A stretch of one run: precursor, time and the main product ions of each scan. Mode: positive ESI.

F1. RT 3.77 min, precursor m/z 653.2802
235.145, int 37 | 329.097, int 87 | 352.997, int 113 | 409.066, int 49 | 541.162, int 217 | 580.259, int 14 | 597.200, int 22 | 597.213, int 71 | 597.233, int 124 | 636.317, int 106 | 653.276, int 999

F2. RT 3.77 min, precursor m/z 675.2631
407.130, int 150 | 555.240, int 145 | 613.218, int 10 | 675.262, int 999

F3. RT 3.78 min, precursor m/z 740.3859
88.112, int 169 | 184.073, int 12 | 381.297, int 576 | 382.298, int 145 | 382.325, int 17 | 413.264, int 29 | 627.089, int 125 | 699.230, int 57 | 699.256, int 23 | 740.383, int 999

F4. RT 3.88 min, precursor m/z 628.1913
149.043, int 27 | 207.030, int 52 | 209.010, int 22 | 223.063, int 195 | 225.040, int 30 | 241.069, int 26 | 266.999, int 145 | 281.050, int 226 | 285.014, int 56 | 297.087, int 50 | 299.053, int 26 | 341.018, int 182 | 355.070, int 928 | 359.032, int 37 | 371.099, int 999 | 389.112, int 30 | 429.086, int 186 | 445.121, int 253 | 593.159, int 74 | 611.174, int 24 | 628.191, int 442

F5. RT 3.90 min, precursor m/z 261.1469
54.987, int 20 | 56.966, int 39 | 98.976, int 999 | 99.979, int 305 | 116.986, int 97 | 140.001, int 207 | 140.965, int 47 | 141.006, int 86 | 141.039, int 105 | 145.108, int 26 | 158.011, int 36 | 158.995, int 220 | 159.008, int 86 | 159.033, int 98 | 159.971, int 36 | 160.001, int 210 | 160.036, int 130 | 177.005, int 65 | 177.036, int 48 | 178.006, int 120 | 178.049, int 168 | 200.059, int 51 | 201.023, int 181 | 201.064, int 194 | 219.040, int 43 | 220.059, int 37 | 226.185, int 33

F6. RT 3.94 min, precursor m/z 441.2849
133.062, int 78 | 134.075, int 25 | 135.080, int 350 | 165.036, int 91 | 172.942, int 232 | 190.952, int 54 | 214.957, int 71 | 257.000, int 41 | 276.954, int 32 | 276.983, int 54 | 277.162, int 276 | 278.962, int 43 | 295.171, int 999 | 321.217, int 97 | 336.995, int 24 | 381.056, int 38

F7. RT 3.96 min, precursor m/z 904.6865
184.067, int 12 | 184.080, int 17 | 385.360, int 8 | 844.499, int 37 | 860.404, int 38 | 887.675, int 38 | 904.684, int 999

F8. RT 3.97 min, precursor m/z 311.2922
57.074, int 170 | 71.098, int 63 | 81.073, int 438 | 83.085, int 136 | 175.115, int 297 | 221.113, int 445 | 239.226, int 347 | 239.238, int 504 | 276.183, int 497 | 294.172, int 257 | 294.187, int 257 | 294.209, int 999

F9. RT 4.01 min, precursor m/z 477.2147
83.055, int 43 | 117.006, int 47 | 117.014, int 20 | 129.006, int 28 | 135.019, int 25 | 147.018, int 119 | 159.022, int 39 | 165.029, int 220 | 183.042, int 307 | 198.998, int 106 | 229.000, int 919 | 271.041, int 31 | 312.885, int 33 | 379.104, int 262 | 414.860, int 51 | 417.157, int 64 | 435.167, int 999 | 477.211, int 665

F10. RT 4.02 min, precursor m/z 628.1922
73.048, int 27 | 207.031, int 41 | 223.062, int 270 | 225.042, int 27 | 241.073, int 31 | 266.998, int 152 | 268.978, int 26 | 281.050, int 190 | 285.008, int 54 | 297.080, int 86 | 299.059, int 38 | 341.017, int 178 | 355.069, int 949 | 359.027, int 29 | 371.100, int 999 | 389.115, int 23 | 429.086, int 144 | 445.120, int 256 | 593.156, int 80 | 611.168, int 49 | 628.191, int 555

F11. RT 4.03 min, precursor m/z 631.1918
223.063, int 128 | 224.062, int 136 | 225.060, int 136 | 226.059, int 71 | 267.997, int 106 | 268.994, int 113 | 282.051, int 64 | 283.047, int 102 | 284.052, int 74 | 298.081, int 63 | 342.016, int 72 | 344.015, int 71 | 355.070, int 199 | 356.070, int 442 | 357.066, int 554 | 358.068, int 550 | 371.099, int 178 | 372.099, int 472 | 373.098, int 627 | 374.097, int 540 | 430.085, int 117 | 431.085, int 75 | 432.085, int 108 | 446.117, int 87 | 447.115, int 131 | 448.114, int 212 | 596.148, int 108 | 631.189, int 999

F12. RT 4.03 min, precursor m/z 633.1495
149.043, int 9 | 223.060, int 11 | 224.058, int 11 | 225.068, int 17 | 226.060, int 17 | 227.062, int 17 | 270.000, int 12 | 282.054, int 25 | 342.030, int 21 | 343.012, int 34 | 345.011, int 21 | 356.062, int 21 | 356.085, int 14 | 357.064, int 63 | 358.080, int 14 | 359.066, int 59 | 360.064, int 82 | 372.104, int 14 | 373.099, int 62 | 374.101, int 136 | 375.088, int 29 | 375.113, int 14 | 376.096, int 43 | 376.113, int 57 | 448.869, int 16 | 449.114, int 16 | 450.123, int 16 | 633.150, int 999

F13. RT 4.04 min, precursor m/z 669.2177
59.063, int 157 | 59.076, int 37 | 279.088, int 56 | 432.971, int 93 | 652.377, int 28 | 669.216, int 999

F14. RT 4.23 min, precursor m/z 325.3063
69.071, int 970 | 86.097, int 28 | 89.063, int 28 | 100.112, int 30 | 100.120, int 59 | 121.102, int 131 | 124.110, int 66 | 156.178, int 111 | 160.954, int 75 | 163.143, int 38 | 177.009, int 39 | 180.173, int 597 | 181.171, int 40 | 198.184, int 42 | 208.171, int 999 | 219.121, int 44 | 220.972, int 309 | 226.182, int 558 | 264.981, int 145 | 268.009, int 49 | 308.229, int 104 | 308.254, int 573 | 308.267, int 104

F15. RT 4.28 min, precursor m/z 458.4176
88.113, int 999 | 155.029, int 44 | 173.043, int 304 | 174.047, int 141 | 286.180, int 90 | 315.171, int 95 | 398.290, int 739 | 416.297, int 218 | 423.370, int 110 | 441.384, int 150 | 458.416, int 376

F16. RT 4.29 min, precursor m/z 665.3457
119.087, int 192 | 133.065, int 123 | 173.156, int 188 | 231.198, int 27 | 235.149, int 27 | 237.157, int 110 | 237.170, int 357 | 397.193, int 71 | 492.027, int 119 | 545.261, int 250 | 656.513, int 91 | 665.339, int 999

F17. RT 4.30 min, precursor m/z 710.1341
135.063, int 455 | 153.070, int 51 | 184.076, int 22 | 197.076, int 303 | 219.178, int 128 | 400.985, int 28 | 402.965, int 28 | 446.956, int 44 | 463.002, int 198 | 525.016, int 322 | 537.020, int 999 | 555.031, int 81 | 587.026, int 34 | 599.034, int 691 | 603.051, int 34 | 603.090, int 34 | 615.057, int 440 | 675.086, int 198 | 675.129, int 90 | 693.103, int 219 | 710.126, int 679

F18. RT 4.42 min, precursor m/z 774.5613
184.073, int 235 | 197.079, int 23 | 663.042, int 58 | 679.074, int 30 | 756.549, int 876 | 757.126, int 38 | 774.556, int 999

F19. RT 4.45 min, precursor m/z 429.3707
81.074, int 32 | 165.094, int 41 | 211.145, int 15 | 229.170, int 144 | 301.163, int 73 | 325.021, int 19 | 331.287, int 19 | 343.016, int 59 | 383.340, int 172 | 393.346, int 42 | 411.257, int 64 | 411.282, int 21 | 411.355, int 86 | 429.367, int 999

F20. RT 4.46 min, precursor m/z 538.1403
190.999, int 27 | 207.032, int 375 | 209.011, int 60 | 223.064, int 999 | 225.043, int 185 | 265.019, int 25 | 281.051, int 809 | 297.083, int 116 | 299.061, int 339 | 503.103, int 101 | 521.116, int 292 | 538.144, int 243

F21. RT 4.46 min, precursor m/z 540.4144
142.027, int 585 | 149.043, int 19 | 192.004, int 14 | 207.032, int 149 | 208.033, int 55 | 209.030, int 132 | 211.008, int 15 | 223.063, int 506 | 224.063, int 133 | 225.060, int 463 | 226.047, int 31 | 227.037, int 69 | 281.050, int 317 | 282.051, int 167 | 283.048, int 419 | 297.084, int 32 | 298.080, int 21 | 299.063, int 183 | 300.059, int 90 | 301.062, int 170 | 327.210, int 16 | 328.963, int 27 | 417.036, int 34 | 433.052, int 20 | 505.102, int 159 | 523.114, int 339 | 540.414, int 999

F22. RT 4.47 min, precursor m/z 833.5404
163.114, int 29 | 219.174, int 176 | 362.171, int 40 | 430.079, int 32 | 542.291, int 61 | 580.325, int 23 | 581.963, int 72 | 584.977, int 23 | 592.246, int 32 | 598.355, int 82 | 630.307, int 38 | 648.327, int 44 | 659.979, int 44 | 660.008, int 155 | 686.366, int 81 | 686.392, int 80 | 704.372, int 33 | 704.393, int 56 | 722.013, int 59 | 722.049, int 26 | 738.028, int 24 | 760.458, int 155 | 798.065, int 32 | 798.092, int 76 | 798.527, int 27 | 816.503, int 92 | 816.533, int 27 | 833.536, int 999

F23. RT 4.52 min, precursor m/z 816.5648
184.073, int 210 | 233.153, int 8 | 413.255, int 13 | 413.278, int 7 | 522.487, int 6 | 563.358, int 14 | 684.535, int 10 | 684.564, int 9 | 704.396, int 12 | 716.496, int 5 | 728.492, int 18 | 756.304, int 7 | 780.540, int 18 | 781.494, int 70 | 781.522, int 16 | 782.509, int 17 | 782.567, int 118 | 798.521, int 16 | 798.562, int 202 | 816.571, int 999

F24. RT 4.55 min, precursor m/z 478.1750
73.048, int 34 | 88.113, int 999 | 193.871, int 32 | 207.034, int 70 | 209.015, int 29 | 221.089, int 85 | 223.064, int 167 | 267.003, int 161 | 281.048, int 439 | 281.069, int 24 | 285.019, int 39 | 297.082, int 168 | 299.060, int 89 | 355.071, int 620 | 371.101, int 782 | 401.226, int 34 | 478.180, int 63

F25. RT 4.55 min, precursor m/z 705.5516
124.996, int 25 | 184.074, int 475 | 372.098, int 22 | 374.092, int 29 | 433.321, int 23 | 451.314, int 22 | 451.327, int 155 | 465.339, int 115 | 557.141, int 35 | 585.310, int 18 | 632.415, int 19 | 645.317, int 28 | 645.411, int 76 | 645.445, int 66 | 652.356, int 48 | 652.373, int 29 | 687.528, int 130 | 705.549, int 999

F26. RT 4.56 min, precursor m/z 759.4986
149.021, int 24 | 177.125, int 108 | 184.072, int 159 | 203.142, int 40 | 219.174, int 721 | 221.084, int 49 | 239.992, int 30 | 281.054, int 73 | 282.048, int 24 | 341.012, int 45 | 342.016, int 78 | 356.072, int 18 | 360.029, int 18 | 416.025, int 74 | 503.099, int 79 | 576.484, int 46 | 653.361, int 37 | 655.406, int 108 | 697.287, int 51 | 699.331, int 26 | 699.370, int 38 | 699.396, int 64 | 699.428, int 26 | 742.487, int 69 | 742.504, int 40 | 746.976, int 40 | 759.494, int 999

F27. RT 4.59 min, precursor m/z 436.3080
88.110, int 65 | 149.022, int 558 | 167.031, int 239 | 261.148, int 112 | 376.287, int 999 | 391.285, int 869 | 391.308, int 68 | 394.307, int 120 | 419.153, int 35 | 419.179, int 212 | 419.331, int 248

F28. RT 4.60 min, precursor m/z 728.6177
113.131, int 83 | 121.034, int 46 | 149.024, int 396 | 167.032, int 121 | 184.071, int 21 | 261.141, int 25 | 261.153, int 29 | 279.159, int 149 | 338.280, int 76 | 391.283, int 999 | 391.321, int 31 | 412.862, int 42 | 414.274, int 21 | 728.628, int 70

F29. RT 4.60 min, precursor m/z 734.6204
167.040, int 31 | 173.042, int 60 | 184.073, int 103 | 285.163, int 137 | 327.076, int 39 | 391.273, int 32 | 397.291, int 999 | 397.329, int 32 | 415.302, int 274 | 572.494, int 26 | 572.514, int 104 | 614.410, int 554 | 674.445, int 42 | 734.626, int 485

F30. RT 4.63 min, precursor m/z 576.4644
88.113, int 55 | 124.008, int 23 | 252.265, int 38 | 299.023, int 64 | 315.058, int 58 | 320.221, int 23 | 334.240, int 358 | 352.249, int 486 | 367.339, int 34 | 423.024, int 32 | 463.045, int 344 | 479.081, int 999 | 481.074, int 44 | 497.090, int 84 | 520.103, int 973 | 535.142, int 57 | 558.432, int 26 | 558.466, int 134 | 559.305, int 60 | 576.462, int 900

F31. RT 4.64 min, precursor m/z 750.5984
88.115, int 21 | 163.073, int 40 | 184.073, int 174 | 301.139, int 30 | 343.152, int 55 | 360.182, int 23 | 391.283, int 94 | 413.266, int 999 | 413.297, int 80 | 416.028, int 30 | 421.299, int 23 | 588.524, int 63 | 644.396, int 37 | 655.101, int 28 | 690.373, int 58 | 733.122, int 40 | 750.600, int 435

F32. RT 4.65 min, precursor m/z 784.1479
135.061, int 83 | 307.284, int 35 | 397.297, int 55 | 460.949, int 368 | 522.968, int 202 | 611.036, int 999 | 668.549, int 26 | 673.065, int 126 | 689.085, int 101 | 749.129, int 42 | 765.544, int 37 | 767.107, int 37 | 784.142, int 280

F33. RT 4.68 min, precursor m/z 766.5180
184.072, int 172 | 222.091, int 22 | 250.248, int 9 | 264.266, int 8 | 306.274, int 12 | 307.288, int 18 | 337.258, int 9 | 341.121, int 12 | 350.342, int 60 | 361.278, int 13 | 462.926, int 15 | 506.488, int 39 | 537.343, int 37 | 550.336, int 8 | 579.524, int 16 | 583.492, int 16 | 621.427, int 21 | 650.422, int 65 | 650.450, int 27 | 653.431, int 9 | 666.413, int 12 | 668.520, int 35 | 668.552, int 110 | 686.555, int 49 | 707.346, int 13 | 748.508, int 14 | 749.475, int 9 | 766.521, int 999

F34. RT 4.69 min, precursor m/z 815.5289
184.072, int 101 | 195.035, int 58 | 219.173, int 335 | 334.175, int 119 | 362.172, int 56 | 378.185, int 19 | 399.316, int 16 | 413.264, int 28 | 413.291, int 16 | 538.501, int 59 | 538.527, int 23 | 552.345, int 14 | 552.355, int 46 | 556.521, int 66 | 580.342, int 31 | 597.349, int 24 | 643.285, int 15 | 718.587, int 45 | 770.503, int 115 | 778.481, int 22 | 781.551, int 56 | 783.526, int 22 | 797.519, int 18 | 797.550, int 143 | 798.474, int 28 | 798.539, int 33 | 812.875, int 22 | 815.528, int 999

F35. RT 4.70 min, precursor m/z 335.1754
57.075, int 84 | 149.024, int 284 | 159.077, int 363 | 173.102, int 58 | 193.044, int 92 | 197.142, int 62 | 215.140, int 211 | 223.050, int 132 | 243.171, int 276 | 243.180, int 35 | 256.963, int 337 | 271.207, int 701 | 274.971, int 110 | 279.114, int 333 | 279.134, int 37 | 283.143, int 149 | 295.166, int 152 | 335.173, int 999

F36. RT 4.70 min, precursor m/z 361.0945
57.071, int 37 | 91.059, int 63 | 98.975, int 33 | 105.036, int 119 | 129.009, int 38 | 136.933, int 19 | 159.081, int 206 | 163.077, int 95 | 215.148, int 315 | 223.053, int 388 | 228.998, int 75 | 232.980, int 101 | 240.987, int 570 | 256.995, int 159 | 258.993, int 367 | 259.006, int 80 | 275.010, int 82 | 279.115, int 397 | 305.036, int 639 | 361.099, int 999

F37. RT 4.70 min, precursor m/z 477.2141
57.073, int 40 | 147.116, int 45 | 157.098, int 24 | 159.082, int 45 | 193.042, int 75 | 197.128, int 44 | 205.035, int 24 | 213.163, int 78 | 215.141, int 243 | 223.051, int 264 | 241.069, int 50 | 243.175, int 69 | 271.204, int 315 | 279.113, int 464 | 281.127, int 35 | 287.032, int 20 | 297.119, int 30 | 305.033, int 271 | 335.176, int 734 | 343.082, int 57 | 361.095, int 635 | 415.816, int 20 | 417.159, int 999 | 435.175, int 29

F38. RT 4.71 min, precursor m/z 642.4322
119.085, int 59 | 243.176, int 35 | 271.207, int 74 | 272.209, int 22 | 279.116, int 60 | 280.119, int 34 | 281.119, int 26 | 282.130, int 24 | 297.134, int 25 | 335.174, int 24 | 397.062, int 41 | 433.150, int 32 | 453.123, int 114 | 456.135, int 24 | 509.185, int 202 | 511.195, int 50 | 512.196, int 123 | 513.194, int 115 | 568.249, int 32 | 569.244, int 94 | 569.276, int 68 | 601.440, int 25 | 621.287, int 20 | 621.314, int 131 | 624.312, int 47 | 625.320, int 999 | 625.404, int 240 | 642.435, int 193

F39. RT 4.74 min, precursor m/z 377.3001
98.976, int 25 | 149.027, int 31 | 196.912, int 47 | 256.965, int 999 | 274.974, int 424 | 317.031, int 67 | 334.996, int 46 | 377.299, int 454

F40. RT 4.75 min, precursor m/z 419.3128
55.066, int 58 | 57.072, int 175 | 71.088, int 330 | 85.102, int 347 | 85.111, int 54 | 127.147, int 169 | 149.025, int 999 | 167.035, int 267 | 225.050, int 117 | 230.002, int 118 | 275.164, int 225 | 337.180, int 214 | 419.311, int 895

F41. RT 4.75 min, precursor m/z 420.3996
72.091, int 87 | 85.103, int 232 | 89.064, int 79 | 127.150, int 105 | 128.152, int 63 | 149.024, int 487 | 150.030, int 205 | 151.097, int 234 | 167.028, int 120 | 309.046, int 65 | 313.006, int 66 | 341.364, int 69 | 367.321, int 214 | 367.346, int 36 | 385.318, int 73 | 385.345, int 311 | 403.379, int 999 | 420.398, int 267

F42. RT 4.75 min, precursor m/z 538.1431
147.063, int 64 | 149.048, int 32 | 207.032, int 513 | 208.995, int 38 | 209.010, int 153 | 223.068, int 684 | 225.040, int 192 | 265.025, int 43 | 281.053, int 999 | 297.079, int 91 | 299.064, int 525 | 326.963, int 48 | 400.983, int 397 | 400.995, int 264 | 415.032, int 215 | 503.112, int 415 | 521.098, int 301 | 521.124, int 663 | 538.139, int 368

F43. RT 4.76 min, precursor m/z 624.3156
223.051, int 15 | 224.055, int 19 | 225.057, int 20 | 244.178, int 9 | 271.203, int 9 | 272.207, int 19 | 273.213, int 17 | 274.221, int 13 | 279.114, int 21 | 280.113, int 23 | 281.119, int 15 | 335.181, int 16 | 337.186, int 30 | 338.186, int 14 | 398.068, int 10 | 435.164, int 16 | 436.170, int 12 | 454.126, int 17 | 455.126, int 49 | 456.132, int 32 | 509.187, int 12 | 510.186, int 33 | 511.188, int 100 | 512.190, int 128 | 566.253, int 20 | 567.250, int 43 | 568.257, int 123 | 624.316, int 999

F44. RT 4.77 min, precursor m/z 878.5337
184.073, int 133 | 222.087, int 25 | 258.276, int 35 | 282.111, int 14 | 341.121, int 35 | 382.162, int 27 | 424.207, int 20 | 477.320, int 23 | 494.274, int 14 | 494.325, int 14 | 508.281, int 19 | 509.186, int 14 | 537.332, int 36 | 550.342, int 15 | 565.359, int 60 | 594.377, int 57 | 605.412, int 42 | 621.312, int 45 | 622.323, int 21 | 623.295, int 16 | 638.323, int 32 | 638.358, int 16 | 640.325, int 16 | 645.420, int 32 | 733.454, int 34 | 861.521, int 25 | 861.587, int 31 | 878.533, int 999

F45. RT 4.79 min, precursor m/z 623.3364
215.142, int 40 | 216.148, int 39 | 223.051, int 166 | 224.056, int 123 | 225.059, int 54 | 271.205, int 81 | 272.209, int 93 | 273.210, int 60 | 279.114, int 108 | 280.117, int 111 | 281.120, int 78 | 335.177, int 85 | 336.179, int 145 | 337.181, int 117 | 397.057, int 30 | 398.063, int 49 | 399.067, int 33 | 433.155, int 32 | 434.156, int 52 | 435.159, int 57 | 453.120, int 65 | 454.127, int 223 | 455.128, int 239 | 509.188, int 77 | 510.187, int 577 | 511.191, int 999 | 566.249, int 182 | 567.253, int 756

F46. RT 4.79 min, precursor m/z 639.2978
215.143, int 21 | 223.052, int 66 | 224.055, int 29 | 271.205, int 41 | 272.209, int 43 | 279.115, int 65 | 280.118, int 49 | 335.176, int 63 | 336.180, int 67 | 453.121, int 84 | 454.125, int 100 | 509.184, int 223 | 510.187, int 350 | 565.246, int 103 | 566.249, int 319 | 621.307, int 227 | 622.309, int 999

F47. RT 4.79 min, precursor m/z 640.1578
223.050, int 55 | 224.055, int 33 | 271.205, int 27 | 272.208, int 29 | 279.114, int 44 | 280.118, int 38 | 335.175, int 43 | 336.179, int 49 | 453.120, int 48 | 454.124, int 86 | 455.126, int 21 | 509.180, int 115 | 510.186, int 332 | 511.188, int 99 | 565.243, int 31 | 566.247, int 224 | 567.253, int 88 | 622.310, int 999 | 623.314, int 541

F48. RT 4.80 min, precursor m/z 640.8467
223.052, int 34 | 224.055, int 28 | 279.114, int 23 | 280.117, int 29 | 336.179, int 30 | 337.183, int 21 | 454.122, int 41 | 455.128, int 53 | 510.186, int 117 | 511.189, int 234 | 566.247, int 48 | 567.252, int 199 | 622.310, int 23 | 623.313, int 999

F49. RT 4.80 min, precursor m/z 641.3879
455.128, int 33 | 456.128, int 25 | 510.185, int 29 | 511.190, int 124 | 512.192, int 162 | 567.255, int 58 | 568.254, int 144 | 623.315, int 112 | 624.318, int 999

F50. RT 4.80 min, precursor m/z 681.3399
223.053, int 28 | 271.205, int 24 | 279.113, int 37 | 335.177, int 63 | 453.120, int 59 | 509.184, int 265 | 565.247, int 218 | 621.308, int 999

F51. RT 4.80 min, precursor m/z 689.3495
69.046, int 254 | 185.080, int 72 | 356.072, int 50 | 431.087, int 136 | 509.173, int 89 | 627.327, int 99 | 628.318, int 231 | 629.321, int 999 | 646.327, int 201 | 647.305, int 50 | 647.333, int 693 | 689.351, int 639

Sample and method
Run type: pooled QC
Study: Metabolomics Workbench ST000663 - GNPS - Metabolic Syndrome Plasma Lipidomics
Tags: Metabolomics Workbench, ST000663, MS analysis
